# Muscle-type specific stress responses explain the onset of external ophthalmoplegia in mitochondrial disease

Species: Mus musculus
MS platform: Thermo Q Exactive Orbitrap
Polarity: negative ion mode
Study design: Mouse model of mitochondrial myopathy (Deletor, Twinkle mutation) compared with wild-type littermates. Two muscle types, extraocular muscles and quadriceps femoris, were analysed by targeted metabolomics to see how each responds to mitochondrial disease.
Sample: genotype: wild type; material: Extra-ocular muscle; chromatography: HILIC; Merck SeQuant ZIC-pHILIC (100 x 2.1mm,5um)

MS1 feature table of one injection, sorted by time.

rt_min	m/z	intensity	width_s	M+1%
0.15	61.031	2.4e5	43	-
0.17	61.012	4.4e5	5	-
0.29	61.005	4.1e6	5	-
0.29	171.139	2.1e5	18	-
0.35	121.041	1.6e5	12	-
0.45	101.061	5.2e5	16	-
0.45	59.985	3.3e5	43	-
0.45	72.009	2.8e5	66	-
0.47	239.140	2.5e5	11	-
0.49	91.040	2.4e5	17	-
0.51	80.965	4.8e5	53	-
0.53	265.148	1.9e5	11	-
0.59	75.009	2.2e5	25	-
0.63	61.006	5.2e6	10	-
0.63	60.981	4.5e6	7	-
0.63	171.139	1.8e5	30	-
0.65	87.009	3.0e5	35	-
0.65	73.030	1.6e5	7	-
0.69	60.998	1.7e6	12	-
0.73	91.040	3.1e5	10	-
0.73	154.087	2.4e5	11	-
0.75	89.025	3.5e6	55	-
0.77	169.098	2.2e5	17	-
0.79	121.041	2.1e5	13	-
0.81	61.005	4.5e6	8	-
0.93	60.981	5.0e6	4	-
0.99	91.649	1.5e5	13	-
1.05	60.981	3.8e6	7	-
1.05	116.072	2.8e5	60	-
1.05	117.020	2.4e5	23	-
1.09	61.057	2.9e5	14	-
1.09	129.092	2.3e5	21	-
1.09	154.087	2.0e5	14	-
1.11	166.054	1.4e6	53	-
1.13	102.056	2.0e5	47	-
1.15	60.998	1.2e6	24	-
1.17	59.014	1.6e6	62	-
1.25	89.025	3.4e6	7	-
1.29	121.041	2.4e5	14	-
1.31	86.025	2.5e5	14	-
1.41	61.005	5.1e6	6	-
1.43	87.045	3.5e5	36	-
1.45	199.170	2.0e5	30	-
1.53	75.009	2.2e5	12	-
1.61	86.025	2.5e5	6	-
1.67	94.981	5.8e5	41	-
1.67	116.929	2.4e5	16	-
1.67	59.997	1.7e5	16	-
1.67	91.649	1.5e5	7	-
1.77	60.998	1.1e6	10	-
1.79	61.044	4.4e5	14	-
1.83	62.013	2.7e5	25	-
1.95	61.005	4.8e6	9	-
1.95	465.304	1.5e6	10	-
1.97	339.327	4.9e6	16	-
1.98	60.981	4.1e6	14	-
1.98	219.186	1.4e6	6	-
2.00	283.142	4.4e6	12	-
2.00	473.282	1.7e6	9	-
2.00	212.178	1.0e6	10	-
2.00	353.343	8.8e5	6	-
2.02	569.543	2.9e6	10	-
2.02	77.272	8.1e5	6	-
2.04	304.236	4.4e6	13	-
2.04	70.817	3.3e6	19	-
2.04	337.312	1.0e6	12	-
2.06	283.395	4.8e6	15	-
2.06	255.127	3.7e6	8	-
2.06	409.311	3.1e6	12	-
2.06	205.170	2.6e6	9	-
2.06	553.519	2.2e6	9	-
2.06	411.348	2.1e6	15	-
2.06	397.332	2.0e6	13	-
2.06	381.232	2.0e6	15	-
2.06	284.143	1.4e6	9	-
2.06	595.568	1.3e6	9	-
2.06	59.947	1.0e6	6	-
2.08	279.163	2.5e6	9	-
2.08	305.248	1.3e6	9	-
2.08	63.062	1.3e6	12	-
2.10	353.200	4.7e6	14	-
2.10	277.183	4.0e6	13	-
2.10	337.206	3.9e6	14	-
2.10	198.163	2.7e6	10	-
2.10	305.216	2.5e6	13	-
2.10	298.283	2.1e6	23	-
2.10	525.488	2.0e6	12	-
2.10	59.947	1.4e6	8	-
2.12	319.228	4.6e6	10	-
2.12	285.243	3.7e6	13	-
2.12	341.270	3.0e6	16	-
2.12	642.578	2.9e6	15	-
2.12	239.129	2.2e6	15	-
2.12	325.275	2.1e6	20	-
2.12	369.301	2.0e6	15	-
2.12	383.317	2.0e6	19	-
2.12	397.227	1.9e6	16	-
2.12	483.442	1.4e6	9	-
2.12	327.290	1.2e6	19	-
2.12	58.005	7.6e5	10	-
2.14	311.223	5.2e6	14	26
2.14	283.228	4.5e6	12	-
2.14	184.147	4.1e6	8	-
2.14	291.200	3.3e6	13	-
2.14	191.155	3.3e6	12	-
2.14	355.286	3.2e6	10	-
2.14	328.236	1.7e6	16	-
2.14	314.242	1.6e6	15	-
2.14	513.274	1.2e6	17	-
2.16	277.217	3.6e6	14	-
2.16	63.810	2.2e6	17	-
2.16	220.147	2.0e6	14	-
2.16	267.233	1.7e6	12	-
2.18	295.228	3.7e6	12	-
2.18	255.197	3.2e6	12	-
2.18	257.212	2.2e6	20	-
2.18	193.090	1.7e6	9	-
2.18	371.280	1.4e6	20	-
2.18	67.177	1.3e6	16	-
2.18	301.238	1.0e6	14	-
2.18	71.013	8.0e5	7	-
2.20	221.155	4.1e6	13	-
2.20	283.192	2.8e6	9	-
2.22	199.170	4.7e6	13	-
2.22	163.123	3.8e6	12	-
2.22	241.181	3.3e6	14	-
2.22	243.196	3.2e6	16	-
2.22	585.511	2.3e6	13	-
2.24	315.254	5.2e6	13	-
2.24	170.131	4.2e6	9	-
2.24	177.139	3.4e6	14	-
2.24	435.250	3.3e6	17	28
2.24	327.254	3.1e6	13	-
2.24	227.165	2.5e6	15	-
2.24	213.186	2.2e6	13	-
2.24	271.191	9.0e5	12	-
2.26	255.343	3.8e6	9	-
2.26	253.145	1.4e6	10	-
2.26	187.134	1.1e6	12	-
2.26	192.144	1.1e6	10	-
2.26	155.108	7.6e5	12	-
2.27	401.291	2.0e6	27	-
2.27	257.176	1.3e6	17	-
2.27	229.181	1.3e6	17	-
2.27	619.291	1.1e6	15	-
2.27	255.160	1.1e6	9	-
2.27	280.264	1.1e6	22	-
2.27	248.104	1.0e6	13	-
2.27	244.138	8.7e5	6	-
2.29	357.301	4.7e6	28	34
2.29	156.116	4.2e6	10	26
2.29	336.327	3.3e6	24	36
2.29	213.150	2.6e6	13	-
2.29	329.234	2.2e6	21	-
2.29	171.139	1.4e6	10	-
2.29	390.286	1.3e6	19	-
2.29	522.283	1.2e6	16	-
2.29	216.056	1.1e6	13	-
2.31	241.145	1.0e6	13	-
2.31	461.312	8.5e5	19	-
2.31	185.155	8.1e5	12	-
2.33	268.068	4.1e6	13	-
2.33	217.053	3.2e6	13	-
2.33	199.134	2.6e6	13	-
2.33	283.135	2.4e6	12	-
2.33	255.122	2.0e6	12	-
2.33	599.321	1.9e6	13	-
2.33	215.165	1.6e6	13	-
2.33	351.218	1.0e6	16	-
2.35	89.025	4.1e6	52	-
2.35	149.108	4.1e6	9	-
2.35	299.223	2.6e6	12	-
2.35	329.270	2.4e6	27	-
2.35	164.113	1.1e6	28	-
2.37	327.218	1.1e6	13	-
2.37	173.118	1.1e6	12	-
2.37	257.248	6.9e5	14	-
2.39	201.113	2.6e6	12	-
2.39	524.278	1.8e6	14	36
2.39	301.202	9.7e5	14	-
2.39	213.113	4.9e5	6	-
2.41	418.318	1.9e6	30	-
2.41	478.294	1.2e6	17	-
2.41	171.121	9.3e5	21	-
2.41	243.160	9.1e5	15	-
2.41	149.609	8.7e5	13	-
2.43	163.105	9.1e5	9	-
2.43	315.145	7.7e5	14	-
2.45	143.108	3.0e6	21	-
2.45	227.129	1.2e6	13	-
2.47	142.100	4.8e6	10	-
2.47	185.118	3.1e6	14	-
2.47	285.207	2.3e6	13	-
2.47	142.602	1.5e6	5	-
2.47	452.278	6.9e5	15	-
2.47	482.216	4.8e5	13	-
2.49	61.006	5.2e6	8	-
2.49	201.150	1.1e6	14	-
2.49	255.160	5.6e5	13	-
2.49	163.061	4.9e5	24	-
2.51	129.092	1.6e6	16	-
2.51	141.092	6.4e5	14	-
2.51	217.108	6.3e5	7	-
2.51	212.314	3.9e5	7	-
2.53	159.103	1.4e6	10	-
2.53	165.041	1.0e6	14	-
2.53	255.211	5.9e5	8	-
2.53	317.160	5.4e5	17	-
2.55	286.079	1.0e6	12	-
2.55	283.140	1.0e6	13	-
2.55	288.254	8.4e5	14	-
2.55	197.082	5.4e5	8	-
2.55	295.228	3.6e5	6	-
2.56	255.126	8.7e5	10	-
2.58	153.019	9.9e5	13	-
2.58	213.113	8.1e5	13	-
2.58	228.160	5.9e5	10	-
2.58	619.290	3.2e5	10	-
2.60	135.594	1.3e6	9	-
2.60	175.098	8.6e5	8	-
2.60	514.284	4.0e5	9	-
2.62	135.092	4.7e6	12	-
2.62	156.097	7.0e5	14	-
2.64	60.981	5.0e6	13	-
2.64	171.103	4.4e6	15	11
2.64	271.191	2.2e6	12	-
2.64	206.045	8.2e5	8	-
2.64	286.239	5.3e5	10	-
2.64	260.223	4.2e5	13	-
2.66	179.071	3.9e6	9	9
2.66	183.103	2.6e6	15	-
2.66	157.105	9.5e5	7	-
2.66	195.066	5.7e5	12	-
2.66	199.061	2.7e5	20	-
2.66	62.013	2.4e5	9	-
2.68	121.041	4.3e6	10	7
2.68	207.054	2.1e6	9	-
2.68	413.122	2.0e6	9	19
2.68	163.064	5.4e5	8	-
2.68	173.082	5.2e5	19	-
2.68	418.245	4.9e5	10	-
2.68	116.072	2.9e5	30	-
2.70	300.182	1.0e6	12	-
2.70	134.061	5.0e5	10	-
2.72	129.056	2.5e6	20	-
2.72	188.952	1.1e6	9	-
2.72	190.949	8.7e5	8	-
2.72	167.071	4.0e5	21	-
2.74	145.123	6.2e5	10	-
2.74	243.124	5.9e5	8	-
2.74	283.135	2.5e5	8	-
2.76	112.986	6.9e5	8	-
2.76	214.145	4.3e5	10	-
2.76	165.092	3.5e5	17	-
2.78	169.124	4.8e5	14	-
2.78	120.067	3.6e5	10	-
2.78	231.124	3.5e5	6	-
2.78	149.061	3.0e5	7	-
2.78	190.062	3.0e5	7	-
2.80	157.087	4.4e6	7	10
2.80	173.118	1.6e6	7	-
2.80	187.098	1.3e6	13	-
2.80	254.116	8.5e5	8	-
2.80	168.030	7.8e5	7	-
2.80	232.192	7.4e5	6	-
2.80	149.090	6.8e5	10	-
2.80	202.109	5.7e5	6	-
2.80	217.108	4.3e5	7	-
2.80	125.061	3.9e5	13	-
2.80	203.093	3.3e5	7	-
2.80	111.045	2.3e5	7	-
2.80	270.088	1.8e5	9	-
2.82	151.040	5.3e6	7	8
2.82	190.145	3.3e6	7	11
2.82	199.098	3.1e6	14	11
2.82	257.176	2.8e6	6	12
2.82	169.087	2.7e6	7	-
2.82	185.082	2.6e6	6	-
2.82	181.087	2.3e6	7	-
2.82	131.071	2.1e6	5	-
2.82	229.145	1.8e6	7	-
2.82	159.103	1.7e6	7	-
2.82	150.097	1.7e6	5	-
2.82	114.069	1.5e6	6	-
2.82	172.991	1.5e6	12	-
2.82	143.090	1.3e6	5	-
2.82	128.586	1.3e6	6	-
2.82	121.578	1.2e6	3	-
2.82	220.109	8.3e5	6	-
2.82	192.042	7.7e5	6	-
2.82	159.066	7.5e5	7	-
2.82	127.077	7.2e5	17	-
2.82	237.125	6.7e5	7	-
2.82	142.082	6.2e5	5	-
2.82	236.093	5.8e5	5	-
2.82	215.093	5.2e5	19	-
2.82	285.171	5.1e5	5	-
2.82	165.056	4.9e5	8	-
2.82	155.072	4.9e5	8	-
2.82	213.077	4.8e5	23	-
2.82	237.134	4.2e5	5	-
2.82	137.024	3.8e5	7	-
2.82	136.017	3.3e5	9	-
2.82	73.030	3.0e5	6	-
2.82	187.061	2.9e5	6	-
2.82	271.155	2.7e5	5	-
2.84	243.160	3.6e6	6	-
2.84	143.071	3.5e6	6	-
2.84	59.014	1.9e6	168	-
2.84	171.066	1.9e6	7	-
2.84	190.055	1.3e6	5	-
2.84	145.087	1.1e6	30	-
2.84	264.137	1.1e6	7	-
2.84	273.171	9.6e5	6	-
2.84	101.061	8.7e5	9	-
2.84	178.051	8.0e5	6	-
2.84	161.118	7.9e5	8	-
2.84	136.082	7.4e5	5	-
2.84	117.056	7.3e5	10	-
2.84	287.187	6.9e5	6	-
2.84	186.114	6.2e5	5	-
2.84	157.051	5.6e5	7	-
2.84	309.111	5.1e5	8	-
2.84	259.155	4.9e5	6	-
2.84	201.077	4.9e5	5	-
2.84	115.040	4.4e5	24	-
2.84	174.023	3.2e5	10	-
2.84	164.035	2.8e5	5	-
2.85	103.041	2.7e5	16	-
2.87	85.030	4.9e5	41	-
2.87	96.970	2.3e5	7	-
2.89	91.649	1.8e5	10	-
2.91	60.010	3.7e5	14	-
2.91	169.098	2.8e5	23	-
2.91	86.025	2.2e5	15	-
2.93	61.006	4.9e6	5	-
2.95	279.233	2.8e5	20	-
2.97	122.033	6.0e5	14	-
2.97	91.040	3.3e5	15	-
2.99	131.071	3.0e5	27	-
2.99	102.056	2.5e5	23	-
3.09	84.009	4.8e5	94	-
3.11	147.066	2.9e5	14	-
3.13	166.054	1.2e6	50	-
3.13	88.041	4.3e5	60	-
3.13	57.034	4.3e5	34	-
3.13	281.249	2.9e5	12	-
3.15	62.013	2.5e5	21	-
3.16	87.009	3.3e5	20	-
3.16	197.058	2.9e5	9	-
3.16	59.997	2.6e5	41	-
3.18	218.103	6.5e5	10	-
3.18	192.042	2.6e5	19	-
3.18	90.028	2.5e5	36	-
3.18	96.970	1.6e5	7	-
3.20	61.008	2.1e5	8	-
3.20	133.051	1.7e5	13	-
3.20	91.649	1.5e5	16	-
3.22	60.980	1.4e6	7	-
3.22	61.057	2.9e5	16	-
3.22	90.972	2.2e5	20	-
3.26	89.025	4.0e6	34	-
3.26	336.327	2.0e5	12	-
3.28	190.982	2.0e5	12	-
3.30	155.071	1.5e5	10	-
3.34	182.979	8.0e5	40	-
3.36	188.986	2.8e6	23	10
3.36	297.244	2.6e5	28	-
3.38	128.084	4.0e5	14	-
3.38	257.176	3.2e5	21	-
3.38	173.082	1.7e5	9	-
3.40	61.006	4.6e6	5	-
3.40	156.013	3.3e5	52	-
3.40	181.087	2.6e5	14	-
3.42	104.080	8.1e5	42	-
3.44	91.040	2.9e5	27	-
3.44	158.082	1.8e5	8	-
3.47	59.985	7.0e5	17	-
3.47	71.014	1.7e5	7	-
3.47	281.249	1.6e5	14	-
3.49	179.012	1.2e6	42	-
3.49	279.233	2.0e5	10	-
3.51	158.925	2.4e5	10	-
3.51	133.051	2.1e5	19	-
3.53	187.134	1.8e5	13	-
3.55	61.006	4.2e6	9	-
3.55	90.028	2.1e5	10	-
3.57	255.226	2.8e5	21	-
3.57	216.197	2.1e5	22	-
3.57	98.025	1.5e5	12	-
3.59	60.998	9.0e5	6	-
3.59	183.103	2.5e5	8	-
3.59	131.071	2.5e5	12	-
3.61	74.991	1.2e6	21	-
3.61	98.950	1.6e5	6	-
3.63	75.007	1.4e6	9	-
3.63	59.985	6.9e5	22	-
3.63	249.134	1.7e5	13	-
3.63	158.925	1.4e5	7	-
3.65	293.176	2.0e5	15	-
